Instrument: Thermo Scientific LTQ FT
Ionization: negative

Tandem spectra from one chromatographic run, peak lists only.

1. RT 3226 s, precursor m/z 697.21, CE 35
207.15;13%
304.10;30%
347.92;100%
494.26;15%
507.07;11%
538.10;12%
541.04;31%
560.61;13%
574.88;13%
592.94;46%
593.78;19%
599.42;72%
602.44;16%
618.89;51%
620.02;14%
636.51;12%
638.75;11%
640.68;63%
649.42;16%
650.64;19%
651.86;19%
653.12;38%

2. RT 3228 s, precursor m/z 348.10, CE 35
206.98;100%
208.06;3%
290.79;24%
303.95;93%
305.09;4%

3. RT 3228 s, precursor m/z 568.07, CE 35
207.02;16%
303.96;19%
347.88;100%
348.93;3%
500.65;6%
505.51;3%
506.32;5%

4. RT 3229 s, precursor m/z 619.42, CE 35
277.23;16%
353.14;11%
391.12;11%
432.97;8%
437.45;10%
438.22;12%
463.04;10%
465.01;14%
481.76;9%
483.11;40%
484.17;46%
502.83;15%
549.75;25%
550.70;25%
551.91;32%
552.82;11%
572.76;31%
573.74;100%
574.58;14%
590.71;20%
601.11;35%
602.53;11%

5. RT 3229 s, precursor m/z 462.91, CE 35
162.80;4%
218.90;5%
220.96;4%
394.57;3%
403.84;15%
404.79;100%
405.92;15%
415.83;5%
417.02;4%

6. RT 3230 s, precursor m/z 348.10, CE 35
207.00;93%
208.13;3%
290.87;23%
304.03;100%
304.97;5%

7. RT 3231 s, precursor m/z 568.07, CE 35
207.06;18%
218.84;4%
304.10;17%
347.85;100%
432.87;3%
498.70;5%
506.21;16%
521.91;8%

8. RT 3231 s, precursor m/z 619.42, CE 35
179.04;14%
247.56;13%
277.53;10%
354.82;17%
407.14;12%
415.29;11%
430.79;10%
461.15;19%
483.88;39%
484.87;21%
531.93;10%
534.75;12%
548.40;13%
550.70;32%
551.69;87%
571.64;45%
573.15;32%
573.97;100%
575.36;14%
592.31;11%
599.76;16%
601.86;11%

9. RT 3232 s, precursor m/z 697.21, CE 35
304.15;12%
347.85;66%
537.95;30%
542.01;13%
560.52;13%
561.77;11%
593.08;49%
593.98;29%
599.33;100%
600.38;22%
601.22;27%
619.06;29%
628.76;15%
636.06;13%
638.83;40%
640.65;52%
649.90;35%
650.70;16%
651.31;17%
652.59;31%
653.34;11%
654.20;18%

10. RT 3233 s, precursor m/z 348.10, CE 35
207.01;100%
208.06;4%
290.86;25%
304.01;96%
305.04;5%

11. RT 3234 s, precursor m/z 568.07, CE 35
207.14;18%
218.97;4%
304.12;14%
347.76;100%
498.47;3%
506.39;8%
521.42;9%

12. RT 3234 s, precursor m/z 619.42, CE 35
433.14;23%
481.86;10%
482.93;29%
483.84;48%
484.87;24%
490.89;9%
516.66;11%
541.56;14%
550.88;57%
552.66;14%
557.72;13%
561.11;23%
568.25;9%
572.21;24%
573.42;100%
574.10;42%
575.12;10%
581.17;12%
599.66;26%
600.36;27%
601.67;12%
617.74;23%
